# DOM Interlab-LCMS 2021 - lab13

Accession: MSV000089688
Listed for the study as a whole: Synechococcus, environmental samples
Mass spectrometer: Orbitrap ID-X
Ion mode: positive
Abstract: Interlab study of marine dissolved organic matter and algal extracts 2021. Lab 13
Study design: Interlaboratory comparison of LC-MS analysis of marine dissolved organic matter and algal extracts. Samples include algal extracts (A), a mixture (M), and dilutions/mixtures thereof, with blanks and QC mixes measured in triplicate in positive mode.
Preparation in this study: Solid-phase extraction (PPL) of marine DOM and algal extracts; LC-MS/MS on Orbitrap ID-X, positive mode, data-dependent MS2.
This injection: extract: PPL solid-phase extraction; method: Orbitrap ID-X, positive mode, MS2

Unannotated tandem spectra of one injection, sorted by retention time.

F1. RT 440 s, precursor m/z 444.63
409.56 / 100%, 395.53 / 86%, 377.50 / 72%, 349.47 / 72%, 427.58 / 67%, 409.59 / 45%, 381.53 / 40%, 331.45 / 39%, 317.42 / 38%, 363.50 / 36%, 367.50 / 35%, 377.53 / 35%, 303.42 / 33%, 335.44 / 32%, 391.53 / 29%, 391.56 / 29%, 444.72 / 23%, 444.68 / 20%

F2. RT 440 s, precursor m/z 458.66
423.58 / 100%, 391.53 / 73%, 409.55 / 59%, 441.61 / 57%, 363.50 / 44%, 345.48 / 40%, 373.50 / 36%, 405.56 / 35%, 331.45 / 31%, 303.42 / 29%, 381.53 / 27%, 395.56 / 27%, 317.45 / 26%, 423.55 / 25%, 423.62 / 25%, 313.42 / 24%, 458.71 / 21%, 458.66 / 18%

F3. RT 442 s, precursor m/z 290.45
223.32 / 100%, 290.50 / 31%, 149.21 / 25%, 258.37 / 25%, 181.27 / 24%, 209.29 / 21%, 167.24 / 17%, 163.24 / 17%, 290.43 / 13%, 191.26 / 11%, 195.29 / 10%, 255.38 / 9%, 290.48 / 8%, 135.21 / 8%, 69.14 / 7%, 121.18 / 7%

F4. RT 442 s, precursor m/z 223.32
149.21 / 100%, 163.24 / 29%, 135.21 / 22%, 121.18 / 22%, 223.32 / 18%, 223.35 / 16%, 107.16 / 13%, 163.27 / 12%, 191.26 / 11%, 107.19 / 10%, 205.33 / 8%, 114.08 / 8%, 117.19 / 8%, 123.20 / 7%, 93.16 / 7%, 181.27 / 6%, 79.13 / 6%, 142.10 / 6%

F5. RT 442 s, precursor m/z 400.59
400.65 / 100%, 365.52 / 57%, 190.35 / 47%, 351.46 / 42%, 383.51 / 41%, 333.46 / 36%, 383.55 / 36%, 323.43 / 35%, 305.44 / 34%, 351.49 / 34%, 365.49 / 32%, 305.40 / 30%, 347.49 / 27%, 287.41 / 24%, 337.46 / 22%, 277.38 / 21%, 231.29 / 12%

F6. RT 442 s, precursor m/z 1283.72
173.55 / 100%, 173.54 / 35%, 1098.36 / 10%, 1068.64 / 9%, 1033.56 / 8%, 557.95 / 8%, 698.70 / 8%, 738.24 / 7%, 196.62 / 7%, 318.11 / 7%, 285.88 / 7%, 191.34 / 7%, 240.70 / 6%, 266.54 / 6%, 143.97 / 6%, 220.22 / 6%, 153.22 / 6%, 198.20 / 6%

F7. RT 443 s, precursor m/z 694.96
173.54 / 100%, 694.99 / 23%, 659.89 / 11%, 141.19 / 11%, 95.14 / 10%, 660.89 / 9%, 135.21 / 9%, 695.05 / 9%, 153.21 / 8%, 261.37 / 8%, 677.94 / 8%, 349.55 / 7%, 107.19 / 7%, 387.75 / 7%, 216.28 / 7%, 167.24 / 7%, 333.57 / 6%, 293.43 / 6%

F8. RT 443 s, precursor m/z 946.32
173.55 / 100%, 173.54 / 36%, 691.62 / 12%, 221.02 / 11%, 338.70 / 10%, 877.15 / 10%, 492.68 / 10%, 199.85 / 9%, 125.18 / 9%, 167.24 / 9%, 174.47 / 9%, 128.14 / 8%, 111.31 / 8%, 117.70 / 7%, 125.84 / 6%, 124.73 / 6%, 107.28 / 6%, 109.46 / 6%

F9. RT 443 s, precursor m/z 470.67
435.60 / 100%, 403.54 / 65%, 453.63 / 63%, 421.57 / 56%, 375.52 / 56%, 81.11 / 41%, 435.63 / 38%, 407.57 / 37%, 393.54 / 36%, 357.49 / 32%, 361.49 / 31%, 389.55 / 31%, 223.17 / 30%, 417.57 / 29%, 141.19 / 29%, 389.51 / 28%, 453.66 / 26%, 436.60 / 26%

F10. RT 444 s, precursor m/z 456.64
421.57 / 100%, 407.54 / 77%, 421.60 / 70%, 439.60 / 64%, 389.51 / 60%, 361.49 / 52%, 393.54 / 49%, 403.57 / 45%, 439.63 / 45%, 389.55 / 43%, 379.51 / 39%, 343.46 / 38%, 375.52 / 38%, 456.64 / 37%, 301.41 / 36%, 347.46 / 35%, 456.67 / 14%

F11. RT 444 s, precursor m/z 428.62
393.54 / 100%, 411.57 / 75%, 379.51 / 69%, 333.46 / 62%, 361.49 / 61%, 351.49 / 36%, 365.52 / 35%, 315.44 / 35%, 301.41 / 34%, 273.38 / 33%, 375.52 / 32%, 319.43 / 32%, 347.49 / 28%, 393.58 / 27%, 287.41 / 26%, 347.46 / 25%, 428.70 / 13%, 319.40 / 13%

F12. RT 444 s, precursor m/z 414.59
379.51 / 100%, 397.54 / 99%, 365.49 / 91%, 347.46 / 69%, 319.43 / 69%, 379.55 / 58%, 337.46 / 53%, 305.40 / 49%, 414.67 / 45%, 291.41 / 44%, 351.49 / 42%, 397.58 / 42%, 347.49 / 40%, 287.38 / 38%, 259.35 / 37%, 365.52 / 36%, 414.59 / 35%
